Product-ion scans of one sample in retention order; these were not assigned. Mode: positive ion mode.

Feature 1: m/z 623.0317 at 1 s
mz & rel. int. \\
125.961 & 41 \\
269.921 & 45 \\
287.934 & 49 \\
289.929 & 56 \\
290.914 & 50 \\
291.925 & 54 \\
311.937 & 36 \\
331.943 & 113 \\
333.939 & 45 \\
349.955 & 37 \\
351.949 & 87 \\
353.946 & 49 \\
373.958 & 37 \\
393.963 & 226 \\
395.959 & 48 \\
413.970 & 158 \\
415.966 & 141 \\
455.983 & 205 \\
457.978 & 69 \\
475.989 & 246 \\
477.985 & 409 \\
540.004 & 999 \\
541.007 & 95 \\
558.016 & 326 \\
623.031 & 854 \\

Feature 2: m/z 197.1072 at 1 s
mz & rel. int. \\
70.027 & 589 \\
72.042 & 205 \\
98.027 & 300 \\
99.027 & 71 \\
100.043 & 152 \\
124.082 & 537 \\
124.989 & 155 \\
125.085 & 43 \\
126.050 & 78 \\
127.056 & 48 \\
130.969 & 42 \\
132.929 & 76 \\
136.989 & 79 \\
137.044 & 72 \\
138.988 & 43 \\
140.998 & 48 \\
141.112 & 147 \\
142.926 & 52 \\
150.943 & 111 \\
152.081 & 42 \\
153.040 & 239 \\
154.048 & 999 \\
155.005 & 73 \\
155.050 & 101 \\
169.110 & 374 \\
180.082 & 76 \\
195.091 & 54 \\
197.107 & 467 \\

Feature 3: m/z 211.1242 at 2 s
mz & rel. int. \\
70.027 & 459 \\
72.005 & 65 \\
86.061 & 183 \\
98.026 & 436 \\
98.968 & 73 \\
104.981 & 91 \\
110.028 & 63 \\
114.021 & 58 \\
114.060 & 335 \\
114.966 & 59 \\
115.061 & 65 \\
116.982 & 127 \\
122.993 & 246 \\
130.974 & 77 \\
134.996 & 148 \\
137.042 & 93 \\
138.100 & 566 \\
148.983 & 80 \\
153.008 & 81 \\
153.040 & 130 \\
154.048 & 999 \\
155.052 & 110 \\
155.129 & 114 \\
161.017 & 62 \\
166.102 & 55 \\
167.131 & 83 \\
183.127 & 323 \\
211.124 & 759 \\

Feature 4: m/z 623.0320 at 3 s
mz & rel. int. \\
269.921 & 41 \\
287.935 & 40 \\
289.929 & 75 \\
291.926 & 44 \\
311.936 & 42 \\
329.947 & 39 \\
331.943 & 133 \\
351.950 & 84 \\
353.946 & 48 \\
373.956 & 41 \\
393.963 & 229 \\
395.960 & 50 \\
413.970 & 143 \\
415.965 & 159 \\
455.982 & 202 \\
457.978 & 74 \\
475.989 & 238 \\
477.985 & 387 \\
478.982 & 40 \\
540.003 & 999 \\
541.007 & 101 \\
558.015 & 345 \\
623.031 & 874 \\

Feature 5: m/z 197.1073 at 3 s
mz & rel. int. \\
70.026 & 337 \\
72.042 & 119 \\
72.896 & 43 \\
98.027 & 287 \\
98.942 & 83 \\
100.042 & 182 \\
106.975 & 39 \\
109.058 & 31 \\
111.996 & 82 \\
116.956 & 40 \\
123.062 & 43 \\
124.082 & 543 \\
124.988 & 92 \\
125.042 & 34 \\
126.050 & 34 \\
132.928 & 121 \\
136.990 & 89 \\
137.043 & 33 \\
141.111 & 117 \\
150.943 & 62 \\
152.081 & 58 \\
153.040 & 149 \\
154.048 & 999 \\
155.003 & 34 \\
155.055 & 85 \\
169.108 & 453 \\
180.080 & 65 \\
197.108 & 405 \\

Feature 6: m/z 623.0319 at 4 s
mz & rel. int. \\
269.921 & 47 \\
287.934 & 37 \\
289.930 & 79 \\
290.914 & 45 \\
291.924 & 39 \\
329.948 & 42 \\
331.943 & 126 \\
333.939 & 38 \\
351.950 & 85 \\
353.945 & 44 \\
373.956 & 41 \\
393.963 & 214 \\
395.958 & 44 \\
413.971 & 130 \\
415.965 & 133 \\
455.982 & 183 \\
457.981 & 76 \\
475.990 & 228 \\
477.985 & 407 \\
540.004 & 999 \\
541.005 & 97 \\
558.015 & 318 \\
623.031 & 845 \\

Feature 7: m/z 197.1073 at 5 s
mz & rel. int. \\
70.027 & 343 \\
72.042 & 119 \\
98.027 & 209 \\
98.941 & 75 \\
100.042 & 98 \\
109.059 & 35 \\
111.995 & 54 \\
116.955 & 31 \\
124.082 & 399 \\
124.989 & 75 \\
126.049 & 48 \\
132.930 & 86 \\
137.041 & 40 \\
141.112 & 156 \\
150.943 & 70 \\
153.040 & 155 \\
154.048 & 999 \\
155.051 & 41 \\
165.010 & 34 \\
169.109 & 213 \\
197.105 & 286 \\

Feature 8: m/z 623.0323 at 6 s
mz & rel. int. \\
269.922 & 41 \\
287.934 & 36 \\
289.929 & 69 \\
290.913 & 44 \\
311.936 & 43 \\
329.948 & 40 \\
331.943 & 129 \\
333.939 & 38 \\
351.951 & 96 \\
353.946 & 40 \\
373.954 & 42 \\
393.963 & 235 \\
395.959 & 36 \\
413.970 & 165 \\
415.966 & 139 \\
455.983 & 193 \\
457.978 & 62 \\
475.989 & 239 \\
477.985 & 378 \\
540.004 & 999 \\
541.005 & 98 \\
558.016 & 335 \\
623.032 & 813 \\

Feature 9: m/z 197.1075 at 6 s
mz & rel. int. \\
70.026 & 263 \\
70.919 & 37 \\
72.043 & 130 \\
72.899 & 44 \\
98.026 & 248 \\
98.943 & 66 \\
100.042 & 94 \\
111.995 & 59 \\
116.954 & 37 \\
124.083 & 544 \\
124.991 & 56 \\
127.056 & 71 \\
132.929 & 152 \\
134.971 & 44 \\
136.990 & 36 \\
137.041 & 77 \\
141.111 & 143 \\
142.927 & 35 \\
146.995 & 40 \\
150.942 & 169 \\
153.040 & 113 \\
154.048 & 999 \\
155.003 & 42 \\
155.051 & 79 \\
155.949 & 44 \\
169.109 & 269 \\
180.078 & 42 \\
197.107 & 346 \\

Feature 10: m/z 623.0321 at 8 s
mz & rel. int. \\
125.962 & 47 \\
269.922 & 49 \\
287.935 & 43 \\
289.930 & 76 \\
290.914 & 49 \\
291.926 & 40 \\
329.948 & 39 \\
331.943 & 112 \\
351.950 & 87 \\
353.947 & 49 \\
373.954 & 40 \\
393.962 & 252 \\
395.961 & 41 \\
413.970 & 150 \\
415.966 & 130 \\
455.982 & 182 \\
457.980 & 67 \\
475.990 & 235 \\
477.985 & 384 \\
478.982 & 37 \\
540.004 & 999 \\
541.007 & 93 \\
558.015 & 344 \\
623.032 & 914 \\

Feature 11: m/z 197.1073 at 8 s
mz & rel. int. \\
70.027 & 364 \\
72.042 & 112 \\
90.912 & 43 \\
98.027 & 181 \\
98.942 & 87 \\
98.970 & 44 \\
100.043 & 79 \\
111.996 & 51 \\
120.979 & 42 \\
124.082 & 493 \\
124.991 & 60 \\
125.042 & 45 \\
125.085 & 47 \\
126.050 & 95 \\
127.056 & 47 \\
132.930 & 91 \\
136.991 & 70 \\
137.042 & 52 \\
141.111 & 162 \\
146.996 & 45 \\
150.943 & 88 \\
153.040 & 109 \\
154.048 & 999 \\
155.004 & 46 \\
155.055 & 46 \\
169.109 & 204 \\
180.082 & 75 \\
197.107 & 465 \\

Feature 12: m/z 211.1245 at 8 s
mz & rel. int. \\
70.027 & 507 \\
71.031 & 68 \\
72.007 & 108 \\
83.979 & 91 \\
86.062 & 283 \\
92.985 & 64 \\
98.026 & 323 \\
104.980 & 100 \\
111.996 & 89 \\
114.060 & 449 \\
116.983 & 145 \\
122.992 & 374 \\
127.056 & 60 \\
130.973 & 56 \\
132.979 & 103 \\
134.996 & 284 \\
138.100 & 717 \\
148.986 & 105 \\
153.005 & 65 \\
153.040 & 80 \\
154.048 & 999 \\
155.055 & 87 \\
155.129 & 127 \\
176.962 & 51 \\
183.126 & 468 \\
194.094 & 85 \\
197.106 & 51 \\
211.124 & 812 \\

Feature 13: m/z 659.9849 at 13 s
mz & rel. int. \\
96.889 & 59 \\
106.919 & 114 \\
114.862 & 49 \\
122.894 & 92 \\
158.939 & 80 \\
172.956 & 99 \\
177.038 & 54 \\
191.019 & 116 \\
191.055 & 999 \\
192.059 & 51 \\
207.031 & 475 \\
208.036 & 73 \\
219.064 & 101 \\
223.004 & 149 \\
226.933 & 56 \\
232.877 & 109 \\
234.876 & 54 \\
240.948 & 124 \\
242.908 & 146 \\
256.926 & 89 \\
327.041 & 118 \\
338.854 & 72 \\
341.048 & 53 \\
359.157 & 169 \\
412.945 & 50 \\
422.985 & 55 \\
526.168 & 70 \\
527.152 & 61 \\

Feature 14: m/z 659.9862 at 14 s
mz & rel. int. \\
112.865 & 230 \\
140.041 & 202 \\
156.017 & 222 \\
191.054 & 457 \\
207.030 & 312 \\
233.071 & 219 \\
244.147 & 220 \\
249.045 & 189 \\
254.145 & 391 \\
426.147 & 244 \\
465.209 & 280 \\
498.261 & 450 \\
514.240 & 289 \\
515.248 & 368 \\
516.248 & 235 \\
529.269 & 895 \\
545.243 & 340 \\
547.318 & 404 \\
569.303 & 797 \\
570.305 & 213 \\
585.278 & 836 \\
586.277 & 247 \\
593.275 & 726 \\
594.293 & 291 \\
615.250 & 194 \\
656.339 & 508 \\
657.336 & 999 \\
658.325 & 525 \\

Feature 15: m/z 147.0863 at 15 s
mz & rel. int. \\
67.015 & 31 \\
68.011 & 31 \\
69.019 & 30 \\
84.010 & 112 \\
84.045 & 999 \\
86.023 & 47 \\
86.061 & 155 \\
133.006 & 31 \\
133.045 & 34 \\

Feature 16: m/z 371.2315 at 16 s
mz & rel. int. \\
118.056 & 480 \\
119.059 & 35 \\
140.041 & 50 \\
167.094 & 62 \\
194.108 & 160 \\
195.092 & 692 \\
196.095 & 89 \\
237.117 & 45 \\
254.145 & 999 \\
255.148 & 151 \\

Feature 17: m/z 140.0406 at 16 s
mz & rel. int. \\
64.999 & 64 \\
74.058 & 60 \\
77.001 & 474 \\
78.008 & 75 \\
80.016 & 36 \\
80.995 & 44 \\
81.021 & 52 \\
84.047 & 49 \\
91.019 & 769 \\
93.005 & 43 \\
93.034 & 85 \\
95.017 & 109 \\
96.045 & 88 \\
102.014 & 96 \\
103.021 & 999 \\
104.023 & 151 \\
105.012 & 129 \\
109.020 & 96 \\
110.039 & 50 \\
111.060 & 47 \\
121.009 & 38 \\
121.035 & 449 \\
122.032 & 128 \\
138.031 & 55 \\
140.041 & 344 \\

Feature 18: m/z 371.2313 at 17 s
mz & rel. int. \\
118.056 & 587 \\
119.059 & 47 \\
167.093 & 67 \\
194.107 & 173 \\
195.092 & 765 \\
196.094 & 97 \\
237.117 & 50 \\
254.145 & 999 \\
255.147 & 144 \\

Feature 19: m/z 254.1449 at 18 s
mz & rel. int. \\
70.026 & 38 \\
98.026 & 141 \\
122.066 & 45 \\
125.041 & 241 \\
166.109 & 41 \\
167.094 & 434 \\
168.097 & 31 \\
194.107 & 135 \\
195.091 & 999 \\
196.095 & 80 \\
254.144 & 91 \\

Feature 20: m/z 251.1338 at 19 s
mz & rel. int. \\
70.027 & 43 \\
98.026 & 116 \\
110.040 & 392 \\
122.066 & 41 \\
125.041 & 238 \\
166.037 & 31 \\
166.110 & 37 \\
167.094 & 403 \\
178.111 & 123 \\
194.107 & 150 \\
195.091 & 999 \\
196.095 & 34 \\
223.136 & 32 \\
251.134 & 73 \\

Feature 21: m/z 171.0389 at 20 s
mz & rel. int. \\
70.024 & 130 \\
72.042 & 83 \\
84.009 & 86 \\
84.045 & 654 \\
93.009 & 81 \\
95.038 & 102 \\
98.024 & 86 \\
103.021 & 83 \\
104.021 & 63 \\
107.027 & 71 \\
108.047 & 97 \\
109.044 & 70 \\
110.039 & 362 \\
116.040 & 77 \\
117.025 & 113 \\
124.046 & 83 \\
125.041 & 67 \\
126.042 & 65 \\
128.020 & 377 \\
130.036 & 920 \\
133.023 & 79 \\
134.032 & 489 \\
135.035 & 66 \\
146.033 & 999 \\
151.062 & 94 \\
152.065 & 71 \\
156.052 & 98 \\
171.039 & 981 \\

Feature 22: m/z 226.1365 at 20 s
mz & rel. int. \\
70.027 & 124 \\
84.045 & 114 \\
98.026 & 41 \\
112.044 & 69 \\
125.041 & 999 \\
126.045 & 48 \\
136.083 & 44 \\
153.040 & 77 \\
154.048 & 472 \\
155.051 & 33 \\
181.111 & 198 \\
209.108 & 892 \\
210.111 & 52 \\
226.136 & 62 \\

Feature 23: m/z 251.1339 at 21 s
mz & rel. int. \\
70.026 & 36 \\
98.026 & 115 \\
110.040 & 293 \\
122.067 & 43 \\
125.042 & 217 \\
166.109 & 44 \\
167.094 & 449 \\
178.111 & 109 \\
194.107 & 161 \\
195.091 & 999 \\
196.095 & 36 \\
251.134 & 64 \\

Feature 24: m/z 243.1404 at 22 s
mz & rel. int. \\
70.027 & 99 \\
83.024 & 35 \\
84.009 & 51 \\
84.045 & 81 \\
86.061 & 131 \\
125.041 & 246 \\
129.073 & 34 \\
130.058 & 78 \\
147.086 & 66 \\
153.077 & 79 \\
180.091 & 65 \\
181.074 & 999 \\
182.077 & 59 \\
208.087 & 37 \\
225.141 & 53 \\

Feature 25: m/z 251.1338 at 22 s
mz & rel. int. \\
70.026 & 35 \\
98.026 & 127 \\
110.040 & 204 \\
122.066 & 41 \\
125.041 & 221 \\
166.109 & 53 \\
167.094 & 474 \\
178.111 & 67 \\
194.107 & 183 \\
195.091 & 999 \\
196.095 & 36 \\
251.134 & 37 \\

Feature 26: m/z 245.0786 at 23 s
mz & rel. int. \\
70.026 & 63 \\
84.009 & 43 \\
84.045 & 60 \\
110.039 & 92 \\
125.041 & 492 \\
153.076 & 143 \\
181.074 & 999 \\
182.077 & 71 \\

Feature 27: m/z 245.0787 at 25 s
mz & rel. int. \\
70.027 & 52 \\
84.045 & 46 \\
110.039 & 69 \\
125.041 & 490 \\
153.076 & 132 \\
181.074 & 999 \\
182.077 & 73 \\

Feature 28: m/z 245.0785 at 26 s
mz & rel. int. \\
70.026 & 45 \\
84.045 & 30 \\
110.040 & 41 \\
125.041 & 516 \\
153.076 & 128 \\
181.074 & 999 \\
182.078 & 77 \\

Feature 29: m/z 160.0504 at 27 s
mz & rel. int. \\
115.023 & 239 \\
117.027 & 189 \\
130.036 & 999 \\
131.042 & 109 \\
132.052 & 264 \\
142.038 & 68 \\
143.046 & 327 \\
158.035 & 36 \\
160.050 & 368 \\

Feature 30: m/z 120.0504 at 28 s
mz & rel. int. \\
65.000 & 43 \\
77.001 & 331 \\
80.996 & 83 \\
89.003 & 43 \\
91.020 & 612 \\
95.015 & 149 \\
103.021 & 999 \\
104.022 & 63 \\
105.012 & 144 \\
118.035 & 110 \\
120.051 & 130 \\

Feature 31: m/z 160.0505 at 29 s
mz & rel. int. \\
115.023 & 229 \\
117.027 & 170 \\
130.036 & 999 \\
131.041 & 95 \\
132.052 & 260 \\
142.038 & 69 \\
143.046 & 301 \\
158.035 & 38 \\
160.050 & 376 \\

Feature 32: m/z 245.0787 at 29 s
mz & rel. int. \\
70.027 & 37 \\
84.008 & 33 \\
125.041 & 440 \\
153.076 & 118 \\
181.074 & 999 \\
182.078 & 65 \\

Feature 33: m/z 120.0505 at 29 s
mz & rel. int. \\
65.000 & 62 \\
77.001 & 261 \\
78.004 & 57 \\
91.019 & 572 \\
92.018 & 44 \\
95.013 & 149 \\
102.013 & 58 \\
103.022 & 999 \\
104.025 & 118 \\
105.011 & 142 \\
118.032 & 84 \\
120.051 & 150 \\

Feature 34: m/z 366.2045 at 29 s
mz & rel. int. \\
86.061 & 68 \\
95.026 & 32 \\
110.039 & 999 \\
111.043 & 55 \\
116.040 & 39 \\
120.050 & 152 \\
136.047 & 48 \\
138.038 & 64 \\
156.051 & 117 \\
166.037 & 562 \\
166.061 & 47 \\
167.039 & 50 \\
178.111 & 221 \\
181.074 & 48 \\
190.112 & 82 \\
199.087 & 37 \\
203.082 & 46 \\
223.137 & 175 \\
234.106 & 292 \\
235.102 & 301 \\
236.104 & 39 \\
251.133 & 293 \\
252.136 & 38 \\
253.113 & 80 \\

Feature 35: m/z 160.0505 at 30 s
mz & rel. int. \\
115.023 & 241 \\
117.027 & 189 \\
118.033 & 34 \\
130.036 & 999 \\
131.041 & 94 \\
132.052 & 265 \\
142.038 & 74 \\
143.045 & 312 \\
158.035 & 37 \\
160.050 & 365 \\

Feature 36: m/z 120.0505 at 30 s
mz & rel. int. \\
77.002 & 272 \\
80.998 & 37 \\
91.020 & 386 \\
95.014 & 71 \\
102.014 & 123 \\
103.021 & 999 \\
104.025 & 50 \\
105.013 & 142 \\
118.035 & 106 \\
120.049 & 145 \\

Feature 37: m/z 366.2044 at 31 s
mz & rel. int. \\
70.026 & 36 \\
86.061 & 61 \\
95.026 & 36 \\
110.040 & 999 \\
111.042 & 68 \\
116.039 & 38 \\
120.051 & 72 \\
136.047 & 72 \\
138.039 & 68 \\
156.051 & 127 \\
166.037 & 612 \\
167.039 & 41 \\
178.111 & 233 \\
181.074 & 51 \\
190.112 & 88 \\
203.082 & 78 \\
223.136 & 183 \\
224.140 & 31 \\
234.105 & 320 \\
235.102 & 281 \\
236.105 & 34 \\
251.133 & 310 \\
252.136 & 42 \\
253.113 & 87 \\

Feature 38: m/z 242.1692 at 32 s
mz & rel. int. \\
70.027 & 42 \\
84.045 & 138 \\
85.004 & 60 \\
86.061 & 82 \\
112.044 & 100 \\
113.003 & 92 \\
113.076 & 230 \\
114.011 & 38 \\
125.042 & 329 \\
129.073 & 38 \\
141.075 & 344 \\
152.117 & 174 \\
153.076 & 82 \\
169.073 & 43 \\
170.081 & 50 \\
181.074 & 999 \\
182.077 & 54 \\
197.143 & 207 \\
225.141 & 347 \\
242.169 & 39 \\

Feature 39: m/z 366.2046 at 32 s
mz & rel. int. \\
70.027 & 57 \\
86.060 & 67 \\
95.026 & 38 \\
105.037 & 230 \\
110.040 & 999 \\
111.042 & 59 \\
116.040 & 39 \\
120.050 & 78 \\
122.066 & 69 \\
136.048 & 210 \\
138.038 & 70 \\
156.051 & 123 \\
166.037 & 527 \\
167.041 & 54 \\
169.073 & 46 \\
178.111 & 234 \\
181.074 & 475 \\
182.077 & 39 \\
190.111 & 72 \\
195.092 & 56 \\
203.082 & 231 \\
223.136 & 153 \\
234.105 & 283 \\
235.102 & 246 \\
251.133 & 261 \\
252.136 & 41 \\
253.113 & 71 \\
267.061 & 45 \\

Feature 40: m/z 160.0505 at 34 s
mz & rel. int. \\
115.023 & 252 \\
117.026 & 170 \\
130.036 & 999 \\
131.041 & 101 \\
132.052 & 263 \\
142.038 & 74 \\
143.046 & 335 \\
158.035 & 34 \\
160.050 & 387 \\

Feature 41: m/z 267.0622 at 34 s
mz & rel. int. \\
70.026 & 139 \\
84.046 & 245 \\
86.061 & 125 \\
91.019 & 76 \\
98.027 & 251 \\
105.037 & 166 \\
107.017 & 313 \\
108.023 & 70 \\
110.039 & 500 \\
113.040 & 138 \\
120.051 & 189 \\
129.073 & 79 \\
130.973 & 171 \\
136.048 & 272 \\
138.099 & 156 \\
141.075 & 143 \\
144.017 & 84 \\
148.985 & 100 \\
152.029 & 90 \\
162.029 & 97 \\
166.099 & 160 \\
175.095 & 82 \\
176.032 & 197 \\
183.127 & 739 \\
184.129 & 86 \\
203.059 & 193 \\
211.124 & 999 \\
267.060 & 196 \\

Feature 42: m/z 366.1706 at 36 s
mz & rel. int. \\
70.027 & 59 \\
105.038 & 561 \\
106.041 & 65 \\
110.039 & 127 \\
122.066 & 134 \\
125.041 & 41 \\
136.048 & 135 \\
166.036 & 39 \\
169.074 & 48 \\
178.111 & 44 \\
181.074 & 999 \\
182.078 & 118 \\
203.082 & 164 \\
223.136 & 51 \\
245.078 & 51 \\
251.133 & 36 \\

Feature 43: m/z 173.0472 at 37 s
mz & rel. int. \\
103.021 & 126 \\
128.020 & 208 \\
129.027 & 69 \\
130.036 & 999 \\
131.040 & 53 \\
133.024 & 58 \\
145.049 & 586 \\
146.033 & 120 \\
155.034 & 38 \\
161.022 & 34 \\
173.047 & 634 \\

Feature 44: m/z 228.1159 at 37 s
mz & rel. int. \\
70.026 & 50 \\
84.045 & 32 \\
85.004 & 231 \\
86.061 & 96 \\
96.047 & 104 \\
113.003 & 91 \\
113.076 & 587 \\
124.045 & 40 \\
125.042 & 41 \\
141.075 & 999 \\
142.077 & 37 \\
169.073 & 159 \\
181.074 & 80 \\
211.088 & 163 \\

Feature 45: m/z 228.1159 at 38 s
mz & rel. int. \\
70.026 & 58 \\
84.044 & 40 \\
85.004 & 246 \\
86.061 & 121 \\
96.047 & 117 \\
113.003 & 115 \\
113.076 & 610 \\
114.078 & 30 \\
124.046 & 37 \\
125.042 & 36 \\
141.075 & 999 \\
142.078 & 47 \\
169.073 & 156 \\
181.075 & 57 \\
211.087 & 156 \\

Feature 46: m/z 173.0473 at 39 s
mz & rel. int. \\
103.021 & 128 \\
128.020 & 187 \\
129.027 & 71 \\
130.036 & 999 \\
131.040 & 67 \\
133.024 & 61 \\
145.049 & 628 \\
146.033 & 115 \\
155.035 & 34 \\
173.047 & 645 \\

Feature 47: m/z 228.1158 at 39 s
mz & rel. int. \\
70.027 & 60 \\
84.045 & 49 \\
85.004 & 279 \\
86.061 & 134 \\
96.047 & 112 \\
110.039 & 38 \\
113.003 & 106 \\
113.076 & 658 \\
114.079 & 39 \\
124.046 & 42 \\
141.075 & 999 \\
142.078 & 48 \\
169.073 & 163 \\
211.088 & 154 \\

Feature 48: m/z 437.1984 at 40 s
mz & rel. int. \\
70.027 & 165 \\
86.061 & 42 \\
110.040 & 183 \\
136.048 & 774 \\
137.051 & 73 \\
156.051 & 202 \\
201.103 & 34 \\
203.082 & 999 \\
204.085 & 115 \\
207.092 & 220 \\
208.096 & 30 \\
211.088 & 39 \\
230.095 & 72 \\
235.094 & 55 \\
435.224 & 48 \\

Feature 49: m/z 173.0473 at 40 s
mz & rel. int. \\
103.021 & 132 \\
128.020 & 212 \\
129.027 & 77 \\
130.036 & 999 \\
131.040 & 56 \\
133.024 & 76 \\
145.049 & 632 \\
146.033 & 108 \\
161.022 & 39 \\
173.047 & 602 \\

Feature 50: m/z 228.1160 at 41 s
mz & rel. int. \\
70.027 & 49 \\
84.045 & 50 \\
85.004 & 282 \\
86.061 & 162 \\
96.047 & 131 \\
113.003 & 101 \\
113.076 & 606 \\
114.080 & 42 \\
124.046 & 46 \\
141.075 & 999 \\
142.078 & 49 \\
169.073 & 146 \\
211.088 & 164 \\

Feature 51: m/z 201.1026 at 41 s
mz & rel. int. \\
60.005 & 57 \\
70.027 & 49 \\
72.006 & 97 \\
84.046 & 45 \\
85.005 & 50 \\
86.061 & 999 \\
87.064 & 60 \\
98.941 & 70 \\
99.023 & 53 \\
100.080 & 47 \\
103.021 & 55 \\
105.037 & 147 \\
106.038 & 55 \\
113.003 & 110 \\
114.011 & 159 \\
114.060 & 154 \\
121.044 & 47 \\
122.054 & 82 \\
126.061 & 275 \\
128.078 & 382 \\
130.036 & 91 \\
141.074 & 94 \\
143.044 & 67 \\
153.076 & 252 \\
156.053 & 62 \\
156.077 & 80 \\
173.104 & 153 \\
183.091 & 73 \\

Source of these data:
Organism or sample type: Staphylococcus sp.
Acquired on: impact HD
Setting: human skin isolate
Extract: SPE HLB, 100% MeOH elution
Medium: TSB
Material: culture extract of skin isolate
Dataset: Human Skin Microbiome Isolates
